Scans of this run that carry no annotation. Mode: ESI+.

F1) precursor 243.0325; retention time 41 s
• 134.0631 201
• 144.0480 104
• 151.0623 88
• 162.0594 1000
• 163.0619 73
• 172.0132 73
• 190.0212 133
• 200.0054 56
• 208.0357 144
• 218.0143 54
• 219.9942 66
• 226.0431 145
• 236.0256 118
• 238.0059 113

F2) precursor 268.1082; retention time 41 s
• 84.0849 85
• 110.0736 111
• 136.0657 1000
• 137.0493 52
• 137.1117 93
• 150.0588 104
• 152.0601 209
• 162.0584 54
• 182.0865 51
• 198.0184 124
• 216.0258 67
• 221.1692 124
• 234.9573 86
• 244.0240 107

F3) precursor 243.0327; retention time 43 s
• 84.0861 66
• 116.0536 83
• 134.0641 295
• 144.0503 103
• 162.0586 1000
• 163.0614 90
• 172.0115 69
• 188.0379 62
• 190.0219 147
• 208.0347 250
• 219.9966 59
• 226.0443 174
• 236.0281 122
• 238.0051 92

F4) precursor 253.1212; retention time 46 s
• 120.0846 117
• 136.0661 752
• 137.0500 453
• 144.0479 109
• 147.0477 110
• 150.0606 128
• 162.0598 273
• 165.0587 134
• 193.0655 132
• 216.9426 144
• 219.9955 158
• 234.9552 1000
• 236.9525 104
• 238.0055 190

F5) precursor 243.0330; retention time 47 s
• 116.0532 90
• 134.0634 270
• 144.0488 84
• 162.0588 1000
• 163.0626 83
• 172.0104 78
• 185.0459 95
• 190.0211 164
• 208.0337 375
• 218.0167 73
• 219.9969 70
• 226.0424 233
• 236.0261 126
• 238.0048 118

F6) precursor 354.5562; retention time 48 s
• 86.1010 81
• 132.1079 79
• 134.0650 74
• 162.0590 1000
• 163.0623 122
• 185.0450 91
• 199.0448 199
• 208.0478 438
• 219.9977 148
• 238.0054 419
• 239.0114 82
• 254.0357 147
• 256.0178 189
• 280.0204 69

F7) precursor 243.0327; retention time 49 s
• 116.0538 114
• 134.0630 235
• 144.0494 101
• 162.0588 1000
• 163.0612 113
• 172.0113 55
• 185.0472 86
• 190.0216 173
• 207.0259 61
• 208.0323 379
• 218.0158 81
• 226.0422 214
• 236.0261 112
• 238.0051 74

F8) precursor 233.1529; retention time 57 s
• 74.0653 436
• 86.1029 258
• 132.1064 407
• 158.9298 356
• 167.9202 362
• 169.9359 266
• 170.9670 277
• 174.9834 258
• 176.9420 301
• 198.9282 287
• 203.9392 301
• 204.9526 274
• 216.9440 1000
• 230.9350 370

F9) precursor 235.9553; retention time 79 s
• 167.9220 328
• 168.9294 305
• 169.9361 595
• 177.0573 285
• 183.9153 387
• 185.9322 394
• 186.9398 641
• 198.9328 761
• 201.9268 394
• 203.9415 628
• 204.9481 463
• 216.9463 1000
• 217.9433 338
• 235.9543 639

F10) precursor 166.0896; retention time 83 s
• 84.9645 966
• 91.0567 90
• 95.0513 76
• 102.9743 159
• 103.0584 688
• 105.0485 72
• 117.0607 111
• 120.0846 1000
• 120.9854 120
• 121.0883 72
• 128.0538 72
• 133.9818 198
• 142.9894 215
• 145.0548 72

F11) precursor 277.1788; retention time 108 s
• 84.9644 40
• 100.0798 35
• 118.0916 49
• 136.0804 100
• 169.9348 38
• 198.9344 103
• 203.9405 38
• 213.9266 35
• 216.9447 147
• 234.9551 1000
• 235.9533 123
• 236.9516 83
• 252.9662 315
• 253.9657 34

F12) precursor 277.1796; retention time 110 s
• 84.9642 36
• 100.0797 77
• 118.0934 42
• 136.0793 99
• 198.9329 73
• 203.9402 44
• 216.9445 159
• 234.9554 1000
• 235.9540 125
• 236.9583 66
• 252.9661 303
• 253.9650 53
• 254.9627 31
• 266.9547 36

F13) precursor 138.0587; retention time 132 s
• 78.0386 368
• 79.0469 210
• 80.0546 53
• 96.0480 286
• 108.0494 103
• 124.0444 105
• 133.9858 43
• 138.0592 1000

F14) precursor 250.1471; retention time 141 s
• 84.0871 65
• 137.0632 636
• 143.0761 58
• 144.0842 99
• 160.0779 53
• 168.0858 85
• 172.0810 60
• 183.0706 71
• 196.0814 65
• 198.9338 72
• 200.9500 80
• 216.9449 94
• 223.0484 66
• 234.9548 1000

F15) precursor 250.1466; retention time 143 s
• 84.0850 61
• 119.0513 59
• 137.0634 1000
• 143.0780 58
• 144.0826 108
• 168.0836 127
• 172.0811 75
• 174.9912 83
• 198.9287 62
• 203.9385 64
• 214.0907 70
• 216.9431 73
• 234.9546 809
• 235.9533 84

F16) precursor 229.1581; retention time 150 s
• 70.0700 301
• 72.0854 186
• 84.0860 34
• 86.1001 331
• 107.0540 38
• 116.0746 1000
• 156.9797 32
• 174.9901 104
• 175.9922 44
• 176.9862 40
• 183.0383 35
• 184.9746 36
• 191.9444 35
• 200.9547 42

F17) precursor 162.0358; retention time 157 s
• 89.0429 408
• 106.0678 87
• 107.0527 89
• 116.0533 1000
• 117.0598 190
• 119.0232 68
• 128.0296 90
• 133.0563 141
• 134.0636 381
• 143.0391 70
• 144.0486 743
• 145.0539 160
• 146.0650 71
• 148.0420 92

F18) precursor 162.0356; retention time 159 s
• 79.0587 42
• 89.0433 341
• 105.0485 42
• 106.0689 79
• 107.0529 120
• 116.0536 1000
• 117.0587 135
• 119.0236 49
• 128.0275 52
• 133.0555 80
• 134.0637 326
• 144.0485 661
• 145.0548 96
• 146.0630 65

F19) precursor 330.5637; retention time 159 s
• 162.0587 1000
• 163.0619 92
• 202.0208 62
• 208.0637 74
• 210.0470 78
• 220.0316 88
• 228.0574 77
• 238.0419 138
• 246.0105 55
• 254.0363 74
• 256.0524 161
• 264.0209 164
• 282.0316 409
• 300.0418 77

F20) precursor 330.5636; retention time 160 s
• 162.0587 1000
• 163.0620 93
• 202.0213 65
• 208.0636 73
• 210.0475 77
• 220.0310 86
• 228.0573 69
• 238.0417 145
• 246.0103 59
• 254.0370 77
• 256.0523 149
• 264.0214 160
• 282.0317 412
• 300.0418 70

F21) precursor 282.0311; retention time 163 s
• 86.1011 241
• 137.0636 1000
• 138.0662 108
• 147.0938 296
• 156.0738 96
• 162.0576 303
• 171.0832 85
• 214.1004 140
• 220.0306 183
• 228.0558 86
• 238.0414 98
• 256.0532 80
• 260.1043 58
• 282.0309 177

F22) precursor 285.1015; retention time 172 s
• 110.0749 170
• 120.0841 257
• 156.0733 291
• 159.0970 296
• 162.0561 149
• 171.0962 340
• 186.1058 339
• 214.1004 1000
• 215.1044 191
• 260.1039 232
• 263.9083 203
• 264.0191 178
• 282.0312 288
• 285.1014 688

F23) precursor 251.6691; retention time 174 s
• 84.0875 87
• 105.0736 53
• 107.0556 63
• 110.0769 89
• 129.1056 54
• 130.0895 62
• 146.0671 84
• 174.9904 61
• 198.9331 134
• 216.9432 107
• 234.9542 1000
• 235.9569 118
• 236.9549 52
• 249.1633 247

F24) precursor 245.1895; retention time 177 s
• 69.0753 130
• 84.0852 129
• 86.1009 1000
• 102.0940 130
• 120.0841 58
• 123.1200 69
• 127.0935 53
• 142.0248 50
• 155.1214 64
• 162.0601 58
• 178.0824 64
• 194.0747 52
• 209.0960 98
• 220.0351 67

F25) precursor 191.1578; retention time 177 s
• 107.0517 12
• 121.0815 16
• 135.0467 13
• 135.0980 11
• 137.1098 14
• 148.0428 12
• 149.1113 134
• 150.1189 43
• 162.0578 40
• 163.1248 15
• 176.1335 16
• 191.1576 1000

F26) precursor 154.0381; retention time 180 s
• 117.0598 76
• 128.0271 52
• 128.0534 1000
• 129.0439 70
• 129.0578 91
• 130.0692 53
• 145.0549 197
• 146.0638 687
• 147.0660 87

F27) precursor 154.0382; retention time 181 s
• 95.0528 52
• 102.0508 56
• 105.0448 44
• 116.0528 90
• 117.0600 115
• 128.0536 1000
• 129.0590 156
• 130.0704 91
• 132.0501 99
• 134.9449 51
• 138.0364 54
• 145.0555 95
• 146.0635 807
• 147.0648 77

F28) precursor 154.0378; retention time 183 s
• 75.0276 39
• 102.0490 77
• 104.0532 81
• 117.0611 114
• 128.0534 743
• 129.0610 1000
• 130.0677 259
• 131.0735 41
• 132.0487 395
• 133.0530 64
• 144.0476 74
• 145.0551 70
• 146.0639 652
• 147.0687 65

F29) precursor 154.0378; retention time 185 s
• 102.0493 87
• 117.0609 80
• 118.0449 44
• 128.0531 569
• 129.0609 1000
• 130.0683 403
• 132.0479 466
• 133.0547 97
• 134.0257 48
• 143.0312 45
• 144.0469 102
• 145.0561 95
• 146.0644 675
• 147.0650 67

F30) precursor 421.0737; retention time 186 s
• 146.0646 94
• 204.0363 72
• 220.0305 94
• 222.0476 129
• 230.0164 130
• 230.0453 79
• 238.0422 142
• 240.0570 140
• 248.0264 446
• 249.0286 89
• 266.0366 1000
• 267.0384 122
• 284.0463 139
• 339.2305 83

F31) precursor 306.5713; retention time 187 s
• 128.0539 86
• 146.0635 1000
• 174.0595 69
• 186.0257 75
• 202.0213 122
• 204.0349 83
• 220.0314 235
• 222.0471 124
• 230.0175 61
• 238.0420 323
• 240.0567 181
• 248.0252 189
• 266.0355 400
• 284.0421 59

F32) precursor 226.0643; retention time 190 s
• 123.0471 150
• 130.0695 86
• 138.9667 101
• 144.0492 75
• 156.9786 322
• 157.0701 91
• 166.9604 89
• 167.0030 101
• 172.0920 117
• 174.9888 1000
• 175.0805 88
• 176.9834 73
• 184.9720 596
• 220.0291 83

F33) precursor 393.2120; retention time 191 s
• 86.1019 40
• 110.0731 34
• 120.0849 46
• 146.0634 26
• 166.0618 26
• 182.0849 28
• 185.1681 52
• 216.0911 203
• 240.0928 91
• 241.0951 31
• 241.1419 27
• 279.1383 32
• 300.1121 117
• 393.2121 1000

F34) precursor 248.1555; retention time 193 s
• 84.0854 112
• 91.0586 102
• 103.0588 84
• 107.0528 176
• 112.1160 233
• 113.0749 117
• 119.0530 70
• 120.0604 112
• 131.0524 124
• 155.1220 688
• 182.0755 82
• 210.0703 181
• 225.0944 1000
• 226.0974 139

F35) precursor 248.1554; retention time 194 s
• 84.0853 139
• 91.0582 99
• 103.0587 60
• 107.0533 141
• 112.1160 231
• 113.0752 115
• 119.0532 76
• 120.0610 91
• 131.0537 99
• 155.1219 616
• 182.0758 67
• 210.0704 150
• 225.0945 1000
• 226.0974 140

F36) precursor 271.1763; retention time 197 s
• 84.0856 202
• 107.0533 1000
• 112.1159 367
• 113.0744 107
• 121.0692 88
• 135.0473 197
• 148.0565 118
• 150.0712 550
• 155.1220 489
• 163.0786 208
• 165.0956 178
• 191.0737 423
• 206.1209 120
• 223.0307 89

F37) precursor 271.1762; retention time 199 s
• 84.0851 206
• 107.0532 1000
• 112.1160 369
• 113.0748 111
• 121.0682 77
• 129.1423 69
• 135.0473 188
• 148.0561 70
• 150.0712 487
• 155.1219 496
• 163.0787 203
• 165.0947 226
• 191.0734 380
• 206.1215 93

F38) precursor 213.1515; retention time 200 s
• 79.0587 190
• 81.0751 66
• 84.9639 63
• 91.0580 81
• 93.0739 276
• 95.0530 60
• 97.0672 43
• 105.0743 41
• 107.0897 165
• 133.1051 111
• 135.1205 1000
• 136.1240 56
• 149.1379 77
• 195.0947 58

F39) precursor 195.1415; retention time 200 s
• 79.0586 168
• 81.0749 67
• 91.0575 147
• 93.0747 280
• 95.0531 83
• 105.0475 123
• 105.0753 88
• 107.0536 112
• 107.0896 146
• 133.1068 101
• 135.0487 88
• 135.1205 1000
• 136.1234 74
• 174.9868 183

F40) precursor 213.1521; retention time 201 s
• 79.0590 185
• 84.9648 104
• 91.0587 91
• 93.0735 267
• 95.0540 74
• 97.0702 36
• 105.0486 64
• 105.0746 52
• 107.0897 138
• 109.0688 53
• 133.1048 188
• 135.1201 1000
• 136.1259 78
• 195.0928 70

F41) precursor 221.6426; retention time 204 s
• 72.0856 42
• 103.0576 18
• 105.0485 25
• 107.0532 1000
• 108.0561 67
• 116.0533 19
• 121.0689 47
• 134.0631 25
• 144.0484 45
• 149.0644 31
• 162.0590 216
• 163.0614 31
• 206.1211 199
• 207.1240 19

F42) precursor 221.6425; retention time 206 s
• 72.0868 51
• 105.0480 58
• 107.0533 1000
• 108.0578 56
• 112.1153 28
• 116.0533 29
• 121.0681 27
• 134.0629 32
• 144.0484 44
• 149.0612 25
• 162.0592 246
• 163.0617 31
• 176.9865 26
• 206.1213 267

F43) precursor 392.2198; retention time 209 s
• 86.1018 202
• 88.0787 90
• 98.1001 641
• 120.0845 233
• 142.1259 88
• 155.1208 142
• 166.0885 147
• 171.1530 399
• 181.1401 100
• 199.1478 1000
• 200.1485 143
• 235.1169 73
• 319.1750 954
• 320.1769 134

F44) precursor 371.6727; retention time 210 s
• 70.0698 193
• 84.0480 140
• 86.1006 274
• 110.0759 1000
• 111.0600 168
• 116.0742 117
• 120.0848 428
• 143.1202 125
• 153.0702 454
• 170.0979 161
• 181.0639 224
• 197.1285 121
• 217.1371 788
• 245.1297 358

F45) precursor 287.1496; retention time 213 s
• 92.0531 151
• 107.0543 64
• 108.0491 215
• 110.0687 74
• 130.0705 81
• 156.0151 225
• 158.0145 40
• 159.1213 40
• 213.1148 55
• 214.1007 48
• 215.1286 735
• 216.1344 80
• 261.0898 44
• 287.1505 1000

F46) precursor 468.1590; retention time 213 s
• 107.0536 84
• 137.0641 165
• 149.0637 66
• 177.0583 135
• 205.1357 83
• 206.1212 1000
• 235.1467 66
• 236.1315 389
• 250.1481 163
• 277.1945 117
• 294.2213 101
• 307.2068 82
• 455.2568 415
• 468.1598 806

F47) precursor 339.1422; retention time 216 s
• 116.0750 534
• 120.0850 671
• 172.0311 308
• 190.0430 386
• 205.0900 326
• 208.0526 555
• 228.1064 642
• 244.1020 395
• 245.1080 857
• 254.1126 1000
• 257.1094 322
• 262.1108 311
• 266.1161 316
• 319.0999 355

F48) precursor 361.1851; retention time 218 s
• 86.1001 41
• 107.0523 18
• 110.0751 24
• 120.0842 33
• 152.0741 18
• 155.0903 20
• 256.0681 19
• 273.1017 19
• 289.1654 1000
• 290.1683 129
• 291.1722 23
• 303.1815 18
• 359.1667 22
• 361.1859 824

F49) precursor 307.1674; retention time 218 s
• 110.0751 44
• 124.0781 80
• 130.0677 42
• 136.0798 679
• 137.0821 98
• 138.0957 547
• 139.0984 74
• 152.0750 83
• 161.1018 40
• 164.0737 1000
• 165.0793 91
• 180.1082 73
• 182.0857 83
• 269.1946 43

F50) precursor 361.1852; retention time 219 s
• 86.1006 73
• 110.0743 33
• 116.0735 40
• 120.0857 27
• 137.0638 36
• 155.0886 24
• 167.0758 26
• 245.1113 31
• 289.1045 25
• 289.1649 1000
• 290.1153 26
• 290.1678 128
• 291.1656 25
• 361.1849 695

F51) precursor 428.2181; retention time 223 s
• 86.1007 116
• 110.0748 134
• 120.0857 166
• 130.0900 97
• 147.0491 70
• 216.1263 110
• 217.1379 82
• 245.1267 73
• 255.1162 194
• 273.1275 1000
• 274.1290 175
• 298.2214 78
• 406.1252 91
• 426.2550 70

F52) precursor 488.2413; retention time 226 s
• 86.1018 68
• 108.0479 118
• 120.0844 85
• 122.0633 138
• 126.0571 71
• 138.0589 156
• 145.0645 91
• 166.0536 1000
• 166.0897 52
• 167.0557 115
• 170.1209 78
• 243.0899 97
• 295.1681 85
• 488.2426 212

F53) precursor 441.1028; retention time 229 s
• 120.0843 163
• 137.0653 193
• 147.0468 150
• 204.1062 116
• 205.1364 239
• 206.1210 1000
• 265.0901 122
• 277.1940 201
• 294.2206 126
• 359.1309 219
• 377.1408 217
• 422.1646 124
• 425.2436 112
• 439.1960 149

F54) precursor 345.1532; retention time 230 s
• 84.0869 86
• 86.1018 146
• 110.0745 84
• 120.0842 166
• 133.1067 74
• 137.0638 100
• 157.1047 89
• 247.0894 73
• 273.1335 1000
• 274.1334 127
• 299.1068 88
• 301.0805 72
• 309.0901 122
• 345.1544 928

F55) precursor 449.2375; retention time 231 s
• 86.1001 73
• 120.0861 88
• 124.0806 44
• 136.0771 40
• 157.1378 43
• 159.0952 58
• 244.0948 44
• 308.1158 53
• 319.1821 46
• 325.1412 54
• 365.1383 44
• 377.2170 1000
• 378.2189 226
• 449.2364 918

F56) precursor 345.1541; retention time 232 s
• 86.0995 85
• 147.1213 83
• 157.1035 65
• 195.0627 105
• 263.0877 62
• 273.1324 859
• 274.1407 112
• 281.0951 77
• 286.1108 57
• 287.1503 134
• 299.1078 129
• 309.0902 97
• 327.0971 65
• 345.1552 1000

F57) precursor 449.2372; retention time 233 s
• 86.1003 83
• 110.0759 78
• 120.0847 80
• 124.0796 53
• 157.1382 92
• 180.1039 79
• 185.1319 107
• 216.1047 55
• 345.1621 52
• 347.1251 64
• 377.2165 1000
• 378.2222 147
• 447.2259 50
• 449.2370 860

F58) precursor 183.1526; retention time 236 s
• 67.0601 46
• 72.0857 1000
• 97.9725 75
• 113.9684 78
• 116.0355 73
• 116.9766 77
• 131.9797 53
• 136.0804 71
• 138.9651 43
• 156.9805 76
• 158.9748 59
• 174.9879 187
• 176.9835 114

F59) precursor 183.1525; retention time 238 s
• 72.0858 1000
• 97.9713 86
• 105.0443 53
• 110.9785 52
• 113.9655 90
• 116.9750 121
• 131.9786 83
• 136.0778 67
• 156.9788 109
• 158.9753 121
• 174.9872 180
• 176.9837 156

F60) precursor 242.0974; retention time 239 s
• 94.0452 85
• 107.0529 109
• 122.0406 166
• 137.0632 1000
• 138.0675 114
• 150.0714 70
• 160.9943 156
• 179.0053 272
• 197.0164 458
• 205.0889 67
• 211.0794 67
• 215.0265 354
• 228.0346 62
• 229.0882 122

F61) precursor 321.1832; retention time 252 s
• 83.0890 131
• 108.0850 665
• 126.0949 184
• 134.0648 226
• 135.0705 113
• 136.0797 610
• 148.0798 1000
• 150.0950 721
• 166.0901 651
• 168.1054 484
• 176.0747 163
• 178.0901 287
• 194.0844 580
• 196.0992 198

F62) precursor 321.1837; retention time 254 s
• 108.0852 384
• 126.0958 237
• 134.0634 180
• 135.0754 112
• 136.0796 710
• 148.0789 1000
• 149.0839 146
• 150.0958 853
• 166.0904 679
• 168.1064 616
• 176.0730 145
• 178.0902 334
• 194.0841 709
• 196.1001 290

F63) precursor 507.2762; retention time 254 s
• 119.0889 66
• 120.0848 57
• 126.0256 166
• 144.1061 95
• 185.1349 81
• 203.1460 87
• 221.1567 237
• 381.2788 75
• 382.2603 390
• 383.2672 136
• 435.2576 317
• 436.2657 84
• 505.3132 69
• 507.2763 1000

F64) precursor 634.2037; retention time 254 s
• 345.1467 17
• 500.2155 28
• 518.2253 35
• 522.2485 33
• 534.2217 129
• 535.2233 38
• 536.2367 1000
• 537.2404 317
• 538.2377 84
• 539.2397 21
• 540.2319 17
• 552.2316 23
• 554.2466 89
• 555.2499 36

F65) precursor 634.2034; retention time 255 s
• 345.1469 22
• 500.2131 23
• 518.2258 37
• 522.2465 37
• 534.2209 105
• 535.2241 32
• 536.2363 1000
• 537.2394 333
• 538.2388 89
• 539.2402 20
• 540.2278 18
• 552.2322 21
• 554.2462 89
• 555.2497 30

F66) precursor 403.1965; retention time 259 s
• 133.1055 80
• 147.1225 43
• 159.1230 51
• 199.1510 46
• 246.9820 80
• 251.1799 55
• 273.1397 43
• 273.1713 124
• 331.1753 1000
• 332.1794 231
• 345.1925 162
• 346.1848 51
• 401.2844 55
• 403.1956 961

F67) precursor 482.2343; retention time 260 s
• 86.1007 160
• 112.0800 82
• 124.1161 95
• 126.0248 91
• 169.1368 123
• 181.1373 440
• 209.1311 101
• 225.1627 1000
• 226.1671 190
• 253.1579 182
• 279.1734 132
• 337.2533 102
• 359.1636 76
• 462.2651 95

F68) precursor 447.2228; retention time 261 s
• 137.0629 234
• 159.1204 39
• 179.0735 57
• 250.1461 319
• 251.1457 54
• 267.1733 231
• 317.1942 83
• 369.0687 174
• 375.2006 978
• 376.2030 181
• 387.0767 137
• 389.2172 61
• 445.2572 66
• 447.2216 1000

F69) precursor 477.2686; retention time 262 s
• 225.1617 31
• 247.0852 40
• 351.1879 103
• 352.1909 36
• 369.1989 90
• 370.1991 25
• 387.2141 30
• 405.2477 720
• 406.2504 175
• 407.2531 29
• 419.2655 25
• 433.1582 30
• 451.1674 47
• 477.2683 1000

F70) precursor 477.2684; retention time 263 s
• 86.1003 28
• 120.0838 44
• 225.1650 31
• 271.1234 30
• 337.2574 27
• 351.1868 107
• 352.1892 31
• 369.1975 74
• 405.2482 751
• 406.2515 196
• 407.2518 32
• 451.1671 36
• 475.2677 27
• 477.2687 1000

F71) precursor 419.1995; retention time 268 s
• 191.0629 153
• 209.0726 98
• 231.0944 76
• 249.1028 287
• 273.1684 447
• 274.1713 64
• 289.1357 118
• 307.1453 274
• 345.1904 1000
• 346.1946 103
• 347.1756 540
• 348.1817 140
• 417.2127 504
• 419.1990 613

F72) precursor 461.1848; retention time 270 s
• 137.0636 113
• 228.0503 76
• 304.1932 97
• 323.0981 75
• 336.1107 57
• 364.1468 99
• 372.1534 89
• 373.1476 166
• 384.1519 136
• 384.6569 67
• 393.1584 151
• 459.2397 58
• 459.2868 163
• 461.1854 1000

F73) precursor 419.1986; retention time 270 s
• 191.0631 177
• 209.0743 218
• 231.0902 120
• 249.1038 402
• 273.1686 337
• 289.1356 150
• 307.1460 340
• 345.1899 1000
• 346.1936 304
• 347.1786 787
• 348.1802 191
• 417.2089 615
• 417.3364 143
• 419.1993 820

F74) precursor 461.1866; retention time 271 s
• 102.0601 105
• 130.0539 145
• 137.0634 187
• 148.0647 116
• 304.1947 154
• 323.0978 71
• 364.1451 190
• 372.1575 95
• 373.1468 118
• 384.1536 74
• 439.1720 74
• 459.2503 125
• 459.2860 246
• 461.1865 1000

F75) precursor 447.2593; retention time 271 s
• 110.0759 37
• 124.0805 40
• 136.0660 32
• 137.0641 50
• 140.1107 36
• 293.2138 34
• 351.1869 49
• 369.1977 38
• 375.2378 979
• 376.2422 224
• 377.2451 46
• 395.2978 31
• 445.2541 126
• 447.2589 1000

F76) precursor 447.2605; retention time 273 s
• 110.0745 15
• 124.0805 26
• 136.0660 33
• 137.0650 17
• 140.1106 29
• 156.0818 15
• 253.1968 29
• 317.1934 24
• 351.1907 21
• 369.1942 20
• 375.2387 1000
• 376.2421 201
• 445.2587 71
• 447.2593 892

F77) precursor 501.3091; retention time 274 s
• 98.1010 267
• 116.0747 205
• 126.0260 63
• 132.0848 148
• 134.1006 169
• 217.1735 544
• 218.1761 93
• 229.1577 111
• 245.1683 1000
• 246.1706 152
• 273.1632 462
• 274.1656 91
• 345.1483 107
• 462.2697 98

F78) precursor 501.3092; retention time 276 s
• 86.1014 96
• 98.1008 351
• 116.0749 185
• 126.0254 102
• 132.0844 175
• 134.1000 162
• 217.1732 475
• 229.1582 158
• 245.1685 1000
• 246.1721 193
• 273.1630 443
• 274.1668 111
• 337.2564 86
• 462.2704 109

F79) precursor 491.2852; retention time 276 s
• 120.0845 25
• 233.1692 22
• 247.0898 23
• 333.1812 20
• 351.1866 68
• 361.2235 21
• 369.2010 83
• 370.2012 21
• 387.2086 32
• 419.2642 732
• 420.2661 150
• 421.2715 28
• 489.3200 62
• 491.2845 1000

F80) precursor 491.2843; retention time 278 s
• 233.1691 28
• 351.1867 68
• 361.2194 20
• 367.1332 31
• 367.1809 20
• 369.1963 53
• 387.2011 17
• 419.2636 778
• 420.2686 205
• 421.2697 36
• 433.2804 22
• 465.2494 17
• 489.3210 53
• 491.2838 1000

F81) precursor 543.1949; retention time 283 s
• 317.1750 107
• 371.2630 34
• 401.1960 1000
• 402.1988 293
• 403.2020 44
• 427.2194 91
• 431.2353 40
• 445.2258 138
• 446.2280 51
• 460.2748 74
• 463.2434 59
• 525.1841 33
• 541.3082 71
• 543.1909 102

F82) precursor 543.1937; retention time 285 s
• 138.0979 115
• 251.1768 117
• 317.1755 123
• 355.2665 135
• 401.1956 1000
• 402.2003 293
• 429.2312 143
• 443.3153 317
• 445.2292 240
• 447.2395 128
• 527.1965 238
• 540.3082 111
• 541.2932 117
• 543.1959 201

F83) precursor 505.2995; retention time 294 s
• 145.1055 17
• 159.1199 13
• 355.2645 95
• 356.2700 23
• 373.2745 48
• 411.2548 19
• 433.2796 664
• 434.2809 148
• 435.2870 22
• 463.2313 14
• 481.2497 20
• 503.2769 25
• 503.3383 24
• 505.2992 1000

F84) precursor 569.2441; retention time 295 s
• 411.2212 322
• 429.2333 320
• 447.2427 367
• 465.2537 139
• 471.3087 233
• 509.1858 163
• 522.2776 168
• 527.1998 781
• 528.2011 163
• 535.2404 249
• 545.2101 377
• 553.2519 847
• 554.2539 181
• 569.2461 1000

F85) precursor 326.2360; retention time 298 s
• 86.1015 1000
• 93.0740 313
• 107.0894 368
• 117.0728 257
• 131.0885 282
• 132.1063 625
• 133.1054 863
• 135.1204 558
• 149.1375 458
• 151.1161 427
• 153.1336 279
• 159.1216 371
• 177.1306 479
• 324.2354 545

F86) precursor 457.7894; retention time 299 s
• 131.0751 61
• 133.1052 49
• 149.1002 163
• 159.1196 91
• 173.1355 47
• 355.2649 222
• 387.2351 84
• 389.2532 1000
• 390.2566 95
• 411.2294 50
• 429.2330 65
• 431.2637 114
• 445.2036 49
• 447.2445 117

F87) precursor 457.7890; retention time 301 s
• 95.0891 61
• 149.0984 124
• 159.1201 135
• 161.1364 90
• 355.2656 232
• 356.2650 68
• 387.2369 70
• 389.2531 1000
• 390.2584 79
• 429.2326 136
• 431.2669 177
• 445.2081 65
• 447.2441 181
• 449.2713 72

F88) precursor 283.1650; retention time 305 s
• 95.0898 125
• 105.0742 174
• 145.1046 189
• 159.1210 232
• 161.1369 122
• 187.1093 127
• 197.1122 181
• 200.1182 196
• 203.1046 118
• 206.1176 440
• 215.1236 708
• 224.1285 1000
• 233.1339 250
• 269.1083 146

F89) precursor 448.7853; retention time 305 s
• 145.1050 84
• 147.1197 96
• 159.1206 208
• 161.1353 145
• 255.2133 89
• 355.2668 439
• 356.2703 136
• 373.2772 103
• 411.2240 152
• 429.2326 396
• 430.2373 130
• 445.2286 266
• 446.2364 232
• 447.2443 1000

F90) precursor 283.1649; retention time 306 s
• 105.0739 215
• 119.0897 121
• 145.1054 123
• 159.1209 225
• 187.1108 147
• 196.1139 188
• 197.1110 118
• 200.1176 177
• 206.1180 380
• 215.1236 647
• 224.1288 1000
• 233.1340 291
• 269.1085 157
• 271.1248 156

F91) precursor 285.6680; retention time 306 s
• 105.0733 122
• 145.1055 141
• 159.1210 174
• 161.1364 117
• 187.1093 146
• 196.1013 102
• 196.1132 109
• 200.1178 165
• 206.1183 442
• 215.1234 659
• 224.1289 1000
• 233.1346 381
• 269.1095 145
• 271.1257 110

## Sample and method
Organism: Mus musculus
Acquired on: impact
Infection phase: post
Time: day 21 post-infection
Health: Chagas disease (infected)
Latitude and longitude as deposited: 32.84 N, 117.26 W
Extract: 50% methanol
Material: feces
Treatment: Trypanosoma cruzi infection (CL+Luc)
Method: LC-MS C18 positive ESI, maXis Impact
MassIVE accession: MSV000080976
